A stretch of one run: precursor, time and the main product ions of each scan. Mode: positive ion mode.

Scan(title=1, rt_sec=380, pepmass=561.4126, ions=[(163.1331, 9), (171.1714, 7), (185.1267, 15), (186.0881, 6), (199.1441, 49), (200.0842, 9), (209.0568, 8), (217.1012, 6), (227.1181, 18), (228.0840, 9), (245.1308, 78), (246.2525, 5), (263.1296, 45), (264.1055, 8), (280.0638, 5), (281.0886, 100), (282.1376, 6), (543.8660, 5)])

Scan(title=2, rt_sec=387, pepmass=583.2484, ions=[(303.1271, 100), (304.1262, 14), (349.7720, 6), (440.3127, 15), (441.3176, 6)])

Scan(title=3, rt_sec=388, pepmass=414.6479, ions=[(126.1592, 9), (141.1155, 5), (159.1624, 7), (169.1692, 8), (185.1859, 6), (223.2803, 8), (251.2097, 10), (269.0413, 15), (328.2186, 5), (332.2398, 8), (337.1153, 7), (378.0710, 6), (379.1742, 8), (393.9523, 7), (395.1815, 11), (396.2431, 100), (397.2186, 26), (398.2769, 12)])

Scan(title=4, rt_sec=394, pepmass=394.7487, ions=[(126.1419, 19), (166.2051, 26), (173.0953, 36), (175.0341, 34), (206.1614, 22), (232.1602, 30), (268.1467, 51), (329.1289, 78), (330.1255, 46), (331.0483, 100), (332.0403, 44), (352.1170, 20), (375.1186, 38), (377.1478, 32), (378.2393, 26), (379.2358, 22), (380.2101, 45), (381.3287, 91)])

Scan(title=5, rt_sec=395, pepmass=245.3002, ions=[(117.0860, 6), (131.1093, 9), (133.0977, 7), (145.1251, 13), (157.0793, 12), (159.1306, 18), (163.0321, 7), (171.0505, 10), (173.1112, 11), (183.1514, 12), (185.1227, 53), (199.1521, 100), (200.1089, 6), (201.1337, 12), (209.1002, 12), (217.0840, 18), (226.1368, 7), (227.1015, 57)])

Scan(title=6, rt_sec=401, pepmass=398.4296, ions=[(126.1344, 34), (128.0781, 34), (142.9833, 27), (145.0738, 24), (157.0791, 42), (159.1050, 67), (199.1378, 29), (237.2385, 22), (253.1727, 44), (255.1781, 45), (327.2787, 100), (337.0656, 48), (368.2315, 31), (373.9906, 19), (380.3076, 57), (381.2674, 36), (382.2635, 34), (383.3539, 65)])

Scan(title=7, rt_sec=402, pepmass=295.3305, ions=[(109.1101, 6), (135.0762, 6), (137.1035, 15), (147.0495, 9), (155.0305, 16), (161.1681, 3), (165.0837, 3), (175.0900, 7), (189.0760, 9), (190.1856, 3), (193.0927, 12), (207.0377, 7), (208.1195, 23), (208.9843, 4), (217.1506, 8), (227.1437, 6), (277.1474, 100), (278.1376, 16)])

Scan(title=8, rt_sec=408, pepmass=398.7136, ions=[(126.1182, 46), (142.9979, 38), (144.1468, 35), (145.0687, 35), (147.1210, 68), (157.1159, 42), (159.0442, 50), (161.1497, 76), (171.1088, 67), (187.1608, 38), (197.0337, 45), (253.1682, 100), (327.2025, 70), (334.1392, 41), (380.2452, 51), (381.2867, 54), (382.2610, 53), (389.2719, 41)])

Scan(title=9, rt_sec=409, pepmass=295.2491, ions=[(125.0942, 14), (137.1127, 26), (147.1432, 8), (151.0939, 6), (153.0652, 16), (155.0724, 65), (167.0845, 12), (175.1667, 12), (189.1634, 10), (193.0804, 100), (194.0753, 7), (207.0985, 20), (208.1818, 7), (209.0971, 8), (217.0706, 6), (245.1361, 6), (263.1292, 34), (277.1242, 82)])

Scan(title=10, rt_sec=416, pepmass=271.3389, ions=[(129.0638, 44), (146.9882, 20), (158.0219, 74), (159.2070, 36), (163.0531, 12), (169.1453, 18), (179.9894, 18), (183.2092, 23), (190.9910, 38), (210.9286, 50), (215.9906, 46), (217.2445, 87), (242.2093, 100), (249.2741, 36), (252.0220, 30), (253.0733, 68), (254.0216, 38), (256.1155, 23)])

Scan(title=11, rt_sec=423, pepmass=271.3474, ions=[(100.0841, 31), (117.9594, 38), (133.1780, 40), (137.1781, 44), (138.9904, 27), (161.1035, 47), (173.2123, 61), (174.1468, 100), (199.0842, 75), (202.1154, 33), (210.2405, 50), (213.2094, 27), (214.0532, 66), (232.0842, 41), (235.1534, 71), (238.0847, 32), (252.0888, 32), (253.0877, 55)])

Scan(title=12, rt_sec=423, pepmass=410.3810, ions=[(150.1396, 30), (171.0668, 38), (173.1317, 7), (204.1530, 25), (265.1200, 16), (267.1042, 7), (293.1567, 13), (295.1547, 31), (296.1739, 7), (307.1564, 10), (310.1432, 8), (321.2240, 19), (322.2126, 9), (380.2828, 13), (391.2752, 100), (392.2397, 30), (393.1974, 11), (394.2727, 41)])

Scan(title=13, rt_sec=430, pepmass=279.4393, ions=[(135.1408, 22), (163.1465, 24), (195.1044, 23), (199.1123, 23), (200.9741, 25), (206.1690, 22), (207.0624, 35), (209.0910, 25), (219.0818, 100), (235.7745, 31), (243.1601, 20), (245.0528, 68), (248.9744, 21), (253.0955, 20), (254.0844, 27), (261.1429, 22), (262.9198, 31), (263.1724, 68)])

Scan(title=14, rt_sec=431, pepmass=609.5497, ions=[(203.0256, 84), (428.2449, 60), (429.2583, 32), (446.3753, 22), (497.0668, 17), (510.1742, 19), (528.1901, 16), (545.1884, 18), (547.0869, 28), (573.1710, 16), (574.1818, 17), (590.1485, 94), (590.4056, 31), (591.0731, 72), (591.2964, 31), (592.1920, 100), (593.1736, 61), (599.4747, 24)])

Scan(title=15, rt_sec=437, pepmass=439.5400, ions=[(279.0502, 11), (287.1439, 8), (297.1179, 35), (298.0900, 6), (299.1656, 10), (307.2345, 6), (323.2100, 11), (335.2837, 6), (353.1660, 7), (369.1635, 7), (387.2426, 11), (403.2774, 39), (404.2491, 16), (405.2358, 27), (420.2346, 15), (421.2386, 100), (422.2313, 32), (423.2854, 29)])

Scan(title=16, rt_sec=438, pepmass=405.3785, ions=[(265.1799, 14), (279.1889, 20), (291.2263, 21), (293.1475, 13), (307.2021, 36), (308.1083, 23), (309.1323, 14), (321.1506, 17), (331.2409, 12), (335.1126, 55), (349.1297, 19), (359.2454, 18), (377.2572, 65), (378.2503, 14), (386.2251, 76), (387.2232, 100), (388.2021, 28), (389.2674, 28)])

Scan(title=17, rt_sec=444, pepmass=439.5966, ions=[(281.1154, 7), (283.1570, 7), (305.1810, 8), (311.2183, 9), (323.1911, 7), (351.1233, 9), (353.2709, 7), (369.2014, 9), (387.2425, 7), (393.2184, 8), (395.2631, 7), (403.2466, 23), (404.3554, 10), (405.2588, 20), (420.2365, 17), (421.2240, 100), (422.2250, 39), (423.2347, 33)])

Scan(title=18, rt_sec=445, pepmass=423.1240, ions=[(165.1229, 12), (283.1735, 13), (295.2044, 11), (305.1960, 11), (307.1626, 17), (309.1789, 12), (323.2046, 36), (333.1504, 12), (335.1600, 17), (351.2234, 18), (377.1763, 16), (385.2116, 11), (387.2057, 17), (395.2170, 11), (403.2240, 100), (404.1777, 23), (405.2421, 99), (406.2632, 22)])

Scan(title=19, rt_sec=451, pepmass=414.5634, ions=[(150.1303, 100), (151.1595, 9), (164.1654, 3), (176.0976, 6), (191.1585, 13), (204.1653, 67), (205.1340, 8), (253.1805, 5), (326.1676, 5), (382.2554, 29), (383.2297, 8), (384.3043, 5), (396.3098, 71), (397.2796, 22), (398.2977, 14)])

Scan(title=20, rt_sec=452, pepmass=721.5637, ions=[(213.1281, 4), (237.1973, 4), (239.1489, 3), (255.1859, 3), (279.2651, 3), (359.2503, 10), (377.2617, 18), (378.2733, 3), (395.2734, 31), (412.2659, 6), (413.2598, 12), (414.2340, 4), (541.2379, 3), (575.3431, 6), (685.3337, 15), (686.3155, 4), (703.3276, 100), (704.3158, 43)])

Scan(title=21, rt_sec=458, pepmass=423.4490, ions=[(277.2084, 9), (283.1934, 11), (299.1465, 12), (307.2078, 12), (325.1272, 12), (327.1520, 21), (335.1509, 20), (341.1575, 28), (353.1859, 100), (354.1652, 22), (367.2352, 10), (377.2280, 16), (381.2640, 15), (387.2118, 10), (395.2144, 13), (405.2284, 96), (406.2352, 17), (407.3078, 11)])

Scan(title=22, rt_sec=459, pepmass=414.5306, ions=[(150.1055, 61), (151.1140, 8), (176.1481, 7), (191.1395, 10), (192.0843, 7), (197.9807, 6), (204.1401, 29), (205.0836, 13), (271.1715, 11), (299.1890, 12), (311.1971, 7), (315.2177, 7), (377.1874, 17), (382.2332, 18), (395.2195, 50), (396.2525, 100), (397.3106, 36), (398.1926, 15)])

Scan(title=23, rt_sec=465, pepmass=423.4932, ions=[(165.1070, 9), (263.1945, 9), (283.2202, 9), (299.1673, 10), (307.1915, 11), (325.1781, 12), (327.1687, 11), (335.1508, 13), (341.1897, 10), (353.1918, 43), (354.1750, 11), (377.2256, 9), (387.2952, 15), (395.2538, 11), (404.2145, 17), (405.2374, 100), (406.2737, 26), (407.2555, 17)])

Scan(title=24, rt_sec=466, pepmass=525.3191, ions=[(245.1052, 19), (345.2122, 39), (363.1965, 55), (425.1612, 19), (432.1903, 21), (440.2415, 17), (453.9867, 23), (465.1885, 23), (467.2416, 21), (480.1941, 22), (481.3223, 34), (489.1340, 23), (490.2242, 26), (492.2293, 18), (506.2022, 83), (507.1427, 96), (508.1298, 100), (509.2255, 94)])

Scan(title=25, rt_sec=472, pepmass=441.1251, ions=[(165.1701, 11), (191.1571, 42), (215.1205, 8), (231.1295, 12), (259.1196, 17), (281.1943, 11), (309.1170, 8), (327.1550, 11), (339.1943, 9), (353.1787, 9), (403.2414, 16), (404.2399, 12), (405.2480, 36), (406.2297, 10), (421.2569, 53), (422.2921, 28), (423.2433, 100), (424.2461, 35)])

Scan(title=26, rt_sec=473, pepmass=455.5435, ions=[(241.0899, 16), (281.1725, 18), (297.0977, 13), (301.1357, 10), (333.2141, 10), (373.3262, 11), (391.2780, 11), (393.2550, 9), (401.2615, 10), (403.1839, 16), (418.2168, 13), (419.2143, 47), (420.2634, 21), (421.2155, 45), (436.2316, 33), (437.2256, 100), (438.2433, 50), (439.2528, 78)])

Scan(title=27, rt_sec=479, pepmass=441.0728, ions=[(215.1558, 8), (285.1768, 8), (305.1829, 9), (307.1779, 9), (309.1435, 10), (321.1762, 12), (323.2050, 7), (333.2124, 7), (355.1147, 7), (387.2930, 12), (403.2313, 26), (404.2648, 9), (405.2631, 32), (406.2571, 13), (421.2505, 100), (422.2456, 43), (423.2667, 86), (424.3048, 24)])

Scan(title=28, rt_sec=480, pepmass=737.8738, ions=[(381.2369, 5), (393.1948, 6), (411.2536, 39), (412.3000, 12), (429.2731, 100), (430.2438, 20), (557.2142, 4), (573.3053, 3), (591.2925, 59), (592.2632, 21), (703.3286, 9), (718.3497, 4), (719.3383, 9), (720.2343, 3), (721.2177, 5)])

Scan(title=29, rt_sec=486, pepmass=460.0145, ions=[(300.1587, 3), (415.1655, 3), (422.2467, 4), (423.2471, 9), (424.2744, 8), (425.3042, 6), (426.1745, 4), (440.2677, 12), (441.3036, 18), (442.2663, 100), (443.2623, 38)])

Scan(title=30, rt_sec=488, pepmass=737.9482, ions=[(313.2573, 3), (381.3283, 5), (393.2946, 5), (411.2631, 25), (412.2402, 6), (429.2903, 100), (430.3020, 22), (557.2463, 4), (591.2787, 52), (592.2605, 21), (701.3137, 4), (717.3664, 7), (718.3289, 10), (719.2901, 11), (720.3406, 9), (721.2485, 4), (735.3876, 4)])

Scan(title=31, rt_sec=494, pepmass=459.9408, ions=[(165.1572, 4), (260.0650, 3), (277.1179, 6), (422.1914, 4), (423.2582, 22), (424.2440, 13), (425.2428, 6), (440.2814, 22), (441.2386, 100), (442.2252, 34), (443.2646, 13)])

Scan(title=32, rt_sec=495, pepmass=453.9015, ions=[(179.1450, 35), (229.0753, 8), (257.0938, 61), (258.0605, 13), (259.0947, 10), (283.1276, 22), (299.1471, 10), (337.1461, 28), (339.1739, 11), (409.1927, 8), (417.1989, 44), (418.1979, 14), (419.1801, 18), (422.2885, 11), (434.2574, 10), (435.2139, 100), (436.1899, 30), (437.2149, 73)])

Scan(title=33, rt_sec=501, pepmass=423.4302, ions=[(163.1648, 7), (165.1723, 17), (259.1193, 13), (281.1374, 10), (291.1512, 8), (309.2210, 6), (335.1824, 12), (353.1949, 15), (364.2412, 7), (377.2786, 13), (387.2058, 14), (388.2717, 6), (395.2614, 15), (396.2415, 7), (404.2164, 22), (405.2336, 100), (406.2584, 31), (407.2367, 22)])

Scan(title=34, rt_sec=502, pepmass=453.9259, ions=[(257.0864, 13), (279.1498, 9), (320.0850, 9), (341.2184, 22), (365.1953, 7), (385.1507, 10), (389.2648, 7), (393.2206, 11), (401.1861, 7), (407.2991, 9), (417.2198, 16), (418.2382, 7), (419.2271, 41), (434.2296, 15), (435.2250, 73), (436.2315, 46), (437.2282, 100), (438.2193, 7)])

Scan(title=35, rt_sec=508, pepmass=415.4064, ions=[(117.0393, 4), (119.1439, 100), (120.1294, 9), (127.0719, 5), (133.0642, 14), (151.0880, 5), (247.0169, 5), (259.0234, 6), (277.0690, 10), (279.0616, 3), (280.0818, 3), (295.0386, 37), (295.8503, 4), (296.0798, 5), (397.1542, 13), (398.1688, 4)])

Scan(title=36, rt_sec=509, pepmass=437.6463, ions=[(160.9906, 8), (207.0544, 7), (215.1782, 8), (253.2627, 8), (259.1385, 8), (263.0995, 9), (279.0886, 8), (303.0416, 100), (304.0806, 13), (305.0965, 7), (346.2405, 7), (349.2322, 7), (351.1658, 14), (372.1780, 7), (403.2137, 19), (419.2502, 22), (421.1635, 21), (421.3401, 14)])

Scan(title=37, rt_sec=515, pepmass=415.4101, ions=[(117.0774, 4), (119.1457, 100), (120.1276, 10), (127.0872, 8), (133.1113, 13), (151.0944, 4), (247.0234, 7), (259.0329, 6), (277.0617, 15), (279.0880, 9), (295.0648, 37), (296.0661, 3), (303.1815, 6), (397.1207, 14), (398.2027, 4)])

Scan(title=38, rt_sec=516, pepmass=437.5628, ions=[(207.0924, 13), (231.1708, 12), (243.0788, 17), (259.0649, 12), (277.1426, 12), (279.1733, 18), (303.0792, 100), (304.1074, 17), (339.1602, 12), (351.2202, 17), (379.1985, 12), (401.1786, 13), (403.2558, 19), (417.1652, 13), (418.2598, 21), (419.2119, 70), (420.2440, 22), (421.2188, 83)])

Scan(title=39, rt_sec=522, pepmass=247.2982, ions=[(119.1099, 3), (131.1223, 4), (145.0800, 5), (147.0904, 4), (151.0501, 4), (159.0965, 4), (161.1452, 3), (164.9642, 6), (173.1626, 3), (187.1206, 20), (188.1374, 3), (191.0972, 4), (201.1474, 100), (202.1769, 19), (211.0855, 7), (219.1001, 5), (229.1147, 76), (230.1092, 8)])

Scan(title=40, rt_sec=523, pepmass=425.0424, ions=[(263.1325, 8), (281.2272, 7), (283.1356, 9), (293.1321, 12), (307.2020, 8), (309.2291, 11), (321.1924, 10), (335.1715, 8), (337.1815, 14), (353.1963, 10), (355.1486, 8), (379.2423, 10), (387.2048, 12), (389.2767, 18), (405.2386, 76), (406.1841, 37), (407.2321, 100), (408.2891, 28)])

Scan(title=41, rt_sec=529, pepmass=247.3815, ions=[(119.1589, 5), (133.0661, 4), (145.1318, 4), (147.1040, 4), (159.1747, 5), (161.1716, 4), (163.1102, 4), (165.0933, 4), (173.1272, 5), (185.1094, 4), (187.1458, 20), (191.0793, 6), (201.1599, 100), (202.1235, 8), (203.2546, 4), (211.1328, 13), (229.1298, 73), (230.1495, 6)])

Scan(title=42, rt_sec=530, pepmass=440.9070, ions=[(161.1024, 13), (269.1588, 10), (317.1920, 10), (321.1662, 10), (341.2219, 9), (353.1930, 11), (377.2191, 12), (387.3061, 15), (393.2834, 19), (395.2962, 13), (403.1988, 21), (404.2168, 9), (405.2490, 27), (406.2408, 12), (421.2257, 100), (422.2605, 37), (423.2343, 81), (424.2733, 29)])

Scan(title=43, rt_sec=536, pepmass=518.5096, ions=[(184.0464, 100), (185.1022, 4), (500.2858, 89), (501.3136, 26), (502.2668, 5)])

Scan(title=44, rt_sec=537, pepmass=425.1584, ions=[(171.0807, 21), (249.1810, 22), (267.1320, 12), (283.1169, 6), (285.1774, 7), (301.1286, 5), (305.1895, 9), (319.2206, 21), (333.1880, 5), (335.2547, 5), (361.2387, 7), (371.2474, 6), (389.2532, 100), (390.2328, 31), (405.2591, 42), (406.2417, 14), (407.2412, 63), (408.2475, 25)])

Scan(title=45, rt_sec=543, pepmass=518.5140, ions=[(184.0550, 27), (500.2761, 100), (501.2812, 26), (502.2863, 6)])

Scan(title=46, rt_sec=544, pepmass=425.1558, ions=[(211.1251, 9), (267.1418, 10), (299.1314, 7), (309.2041, 7), (319.1782, 10), (335.1794, 22), (336.2484, 7), (353.1624, 9), (377.2683, 9), (379.2359, 8), (387.2928, 12), (389.2507, 34), (390.2549, 7), (405.2328, 100), (406.2981, 46), (407.2753, 71), (408.2577, 65), (409.2314, 9)])

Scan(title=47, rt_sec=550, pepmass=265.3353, ions=[(107.1427, 29), (121.1313, 32), (135.0892, 49), (139.0736, 17), (145.1629, 22), (149.1142, 43), (153.1662, 47), (163.1004, 30), (167.0882, 100), (173.1244, 18), (177.0956, 74), (191.1236, 46), (194.0427, 79), (195.0279, 43), (201.1697, 18), (209.0249, 18), (219.1617, 22), (247.1720, 47)])

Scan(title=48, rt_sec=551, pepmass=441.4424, ions=[(187.0733, 8), (265.1172, 7), (281.1558, 7), (299.1274, 7), (311.1974, 6), (325.1663, 7), (335.1751, 9), (339.1036, 6), (357.1943, 9), (380.3188, 11), (404.2669, 8), (405.2572, 37), (406.2460, 12), (421.1819, 8), (422.2554, 36), (423.2549, 100), (424.2379, 43), (425.2531, 21)])

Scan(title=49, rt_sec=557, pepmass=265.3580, ions=[(107.1382, 25), (109.0412, 24), (135.1411, 100), (149.0948, 56), (151.0738, 27), (155.0841, 42), (163.1274, 38), (167.0226, 97), (173.1685, 27), (177.0455, 47), (194.0544, 74), (195.0504, 46), (208.1308, 28), (211.0596, 38), (219.0860, 30), (229.1803, 35), (247.1238, 63), (250.0942, 24)])

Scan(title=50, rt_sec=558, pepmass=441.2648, ions=[(247.1692, 8), (283.1971, 9), (299.0650, 7), (335.1644, 9), (357.1829, 13), (373.2564, 9), (377.2954, 9), (391.2509, 19), (393.2521, 9), (403.2524, 12), (405.2759, 32), (406.2393, 11), (407.2021, 9), (421.2855, 63), (422.2040, 41), (423.2548, 100), (424.2706, 35), (425.2265, 12)])

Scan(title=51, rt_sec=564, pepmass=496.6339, ions=[(236.1507, 11), (478.3220, 100), (479.2863, 31), (480.2975, 5)])

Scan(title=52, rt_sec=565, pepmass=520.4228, ions=[(184.0572, 100), (185.0783, 7), (502.2655, 83), (503.2554, 30)])

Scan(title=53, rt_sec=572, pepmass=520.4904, ions=[(184.0603, 100), (184.9945, 8), (413.3031, 3), (416.2608, 4), (432.2712, 10), (461.0293, 3), (502.3265, 97), (503.2789, 24), (504.3034, 7)])

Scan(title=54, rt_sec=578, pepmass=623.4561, ions=[(202.9910, 17), (349.1365, 50), (369.1546, 16), (419.1612, 37), (423.2047, 17), (469.1598, 23), (477.1830, 22), (478.2655, 22), (479.2311, 14), (496.3550, 19), (551.1732, 25), (579.1706, 19), (604.2541, 47), (605.1863, 42), (605.4634, 15), (606.2286, 66), (607.1569, 24), (621.3932, 100)])

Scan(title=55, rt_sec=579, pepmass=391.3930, ions=[(209.1359, 28), (233.1842, 13), (236.1807, 16), (237.1796, 14), (247.1773, 22), (249.1547, 14), (261.1384, 38), (265.1876, 26), (267.1522, 21), (291.2105, 13), (303.1415, 22), (307.1557, 18), (317.2365, 12), (320.2044, 15), (321.1446, 28), (372.2545, 19), (373.2348, 100), (374.2138, 18)])

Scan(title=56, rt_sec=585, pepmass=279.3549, ions=[(107.1346, 15), (121.0719, 38), (131.1221, 22), (135.0344, 35), (145.1385, 17), (149.0934, 31), (159.0982, 12), (166.9593, 12), (173.0458, 17), (177.0560, 57), (181.0702, 26), (191.0742, 46), (205.1509, 14), (208.0505, 100), (209.0750, 43), (247.1894, 14), (248.1573, 12), (264.1429, 18)])

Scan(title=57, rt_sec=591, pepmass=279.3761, ions=[(105.1131, 13), (109.1080, 13), (121.0947, 26), (131.1291, 15), (135.1189, 33), (137.0997, 22), (149.1155, 23), (159.1212, 12), (163.1057, 13), (167.0438, 15), (169.0831, 22), (177.0871, 30), (179.1338, 11), (181.1060, 14), (191.1173, 17), (207.1372, 22), (208.1039, 100), (209.0570, 47)])

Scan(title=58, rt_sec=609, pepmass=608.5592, ions=[(478.3410, 39), (479.3407, 18), (496.3072, 100), (497.3224, 28), (498.3181, 5)])

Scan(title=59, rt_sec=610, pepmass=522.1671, ions=[(184.0353, 95), (185.0051, 9), (377.3353, 6), (395.2327, 9), (417.1757, 5), (433.2982, 25), (434.0720, 3), (434.2655, 3), (461.1813, 6), (463.2819, 3), (475.1552, 5), (478.4238, 4), (503.2018, 5), (504.3378, 100), (505.2116, 27), (505.3607, 9), (506.2751, 10), (512.9595, 4)])

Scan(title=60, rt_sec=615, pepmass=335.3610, ions=[(111.1216, 8), (139.0637, 4), (149.1233, 7), (151.0995, 7), (167.0932, 40), (168.0864, 4), (169.0795, 100), (170.0999, 8), (197.0635, 33), (225.0836, 34), (226.1045, 6), (237.1284, 8), (247.1347, 5), (261.0519, 4), (265.0832, 15), (279.1441, 7), (317.1494, 6)])

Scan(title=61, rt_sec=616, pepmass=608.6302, ions=[(478.3644, 29), (479.3665, 8), (496.3548, 100), (497.3150, 37), (498.3540, 12)])

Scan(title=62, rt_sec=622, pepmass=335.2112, ions=[(151.0595, 5), (167.0889, 8), (169.0912, 22), (197.0794, 7), (225.0194, 6), (237.0821, 3), (265.1711, 4), (315.1985, 100), (316.1844, 65), (317.2167, 9)])

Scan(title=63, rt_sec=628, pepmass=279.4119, ions=[(125.0852, 6), (133.1183, 7), (137.0808, 9), (139.1051, 9), (141.1653, 6), (147.1288, 6), (149.1235, 16), (164.1517, 8), (167.0698, 7), (168.0673, 6), (169.0799, 9), (177.0238, 11), (181.0995, 44), (208.0990, 100), (209.0700, 46), (210.1872, 7), (251.0185, 5), (264.1870, 7)])

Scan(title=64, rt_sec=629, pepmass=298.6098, ions=[(125.0227, 89), (135.1142, 35), (171.0527, 21), (172.8051, 11), (201.1781, 18), (218.9290, 40), (225.0814, 12), (233.0535, 89), (243.1467, 12), (252.1157, 15), (256.8966, 26), (263.0845, 69), (264.2404, 37), (270.1940, 27), (272.1161, 18), (279.0844, 100), (279.2688, 26), (281.2097, 25)])

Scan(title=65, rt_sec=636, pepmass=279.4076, ions=[(105.0785, 9), (107.1170, 8), (121.0942, 29), (145.0797, 13), (148.9757, 15), (167.0094, 15), (173.0095, 12), (177.0124, 18), (180.9777, 12), (191.0230, 15), (201.1089, 7), (204.9907, 9), (208.0723, 100), (208.1466, 17), (219.2097, 12), (219.9593, 13), (233.2035, 10), (261.1512, 15)])

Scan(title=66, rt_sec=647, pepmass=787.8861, ions=[(367.1838, 7), (415.3081, 5), (500.3646, 18), (501.3379, 6), (528.3324, 7), (529.3269, 5), (549.2402, 100), (550.2373, 27), (585.3303, 35), (586.3474, 13), (612.3270, 4), (613.3339, 15), (614.3145, 6), (670.4171, 23), (671.3278, 11), (698.3956, 5), (715.4442, 4), (716.3589, 10)])

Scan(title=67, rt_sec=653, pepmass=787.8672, ions=[(367.1346, 5), (415.3245, 4), (500.3922, 23), (501.3507, 7), (528.3276, 9), (529.3234, 4), (549.2622, 100), (550.2072, 26), (585.3413, 29), (586.3428, 14), (612.3281, 5), (613.3196, 18), (614.3631, 5), (631.3666, 5), (670.3835, 30), (671.3950, 11), (698.3561, 6), (716.4398, 10)])

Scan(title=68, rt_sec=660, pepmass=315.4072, ions=[(118.9904, 20), (125.1532, 100), (161.0529, 14), (185.0724, 16), (186.9593, 23), (191.0686, 63), (199.2119, 24), (209.1157, 14), (217.1348, 26), (223.1783, 18), (245.1023, 84), (246.2331, 28), (255.1496, 14), (272.1160, 32), (279.1204, 24), (287.1528, 16), (297.0821, 35), (298.1545, 28)])

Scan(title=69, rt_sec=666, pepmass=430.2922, ions=[(269.1592, 5), (285.1451, 14), (286.1711, 9), (287.1534, 9), (303.1480, 12), (304.1502, 7), (305.1851, 6), (311.3204, 100), (312.2891, 16), (340.1733, 4), (382.3350, 9), (383.2451, 8), (392.2649, 8), (393.2900, 12), (410.2964, 42), (411.2641, 87), (412.3170, 19), (413.2787, 10)])

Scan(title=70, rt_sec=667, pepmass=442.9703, ions=[(299.1364, 4), (405.2849, 8), (423.2653, 100), (424.2547, 44), (425.2387, 18)])

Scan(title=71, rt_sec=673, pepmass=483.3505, ions=[(163.0520, 24), (255.1230, 11), (283.1763, 17), (309.2143, 10), (325.2191, 12), (371.2017, 23), (372.1390, 12), (395.2865, 19), (423.2076, 100), (424.2436, 32), (437.1808, 37), (439.3274, 12), (451.1840, 9), (464.2675, 10), (464.6860, 8), (465.2842, 53), (466.2451, 28), (467.2102, 12)])

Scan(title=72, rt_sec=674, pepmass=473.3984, ions=[(329.2822, 8), (331.1863, 8), (347.2014, 13), (377.3376, 27), (378.3400, 14), (395.2951, 12), (409.1472, 10), (411.2359, 11), (427.1664, 16), (428.2728, 11), (436.1977, 8), (437.2032, 24), (438.2837, 11), (441.2281, 14), (454.2739, 30), (455.2859, 100), (456.2852, 64), (457.3271, 16)])

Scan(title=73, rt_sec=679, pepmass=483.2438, ions=[(283.1340, 5), (355.1930, 17), (371.1921, 43), (372.2122, 11), (414.0981, 7), (422.2002, 5), (423.2735, 18), (424.2375, 5), (437.1629, 5), (438.3497, 5), (439.3047, 6), (447.2463, 7), (463.2637, 14), (464.3346, 15), (465.3184, 100), (466.3134, 38), (467.2028, 5), (481.2216, 6)])

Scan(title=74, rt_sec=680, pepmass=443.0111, ions=[(191.1392, 5), (249.2246, 18), (285.2396, 7), (299.1104, 9), (301.1507, 8), (315.2181, 20), (316.1636, 6), (353.2229, 6), (379.2962, 6), (395.3740, 7), (397.2632, 11), (405.2006, 11), (407.2745, 21), (409.3033, 5), (423.2461, 100), (424.2223, 56), (425.2830, 59), (426.3105, 14)])

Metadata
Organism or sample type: Fungi
Instrument: amaZon X
Preparation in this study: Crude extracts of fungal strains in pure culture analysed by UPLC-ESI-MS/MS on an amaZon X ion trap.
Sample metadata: material: crude extract of pure fungal culture; setting: root endosphere isolate; method: UPLC-ESI-MS/MS, amaZon X
Dataset: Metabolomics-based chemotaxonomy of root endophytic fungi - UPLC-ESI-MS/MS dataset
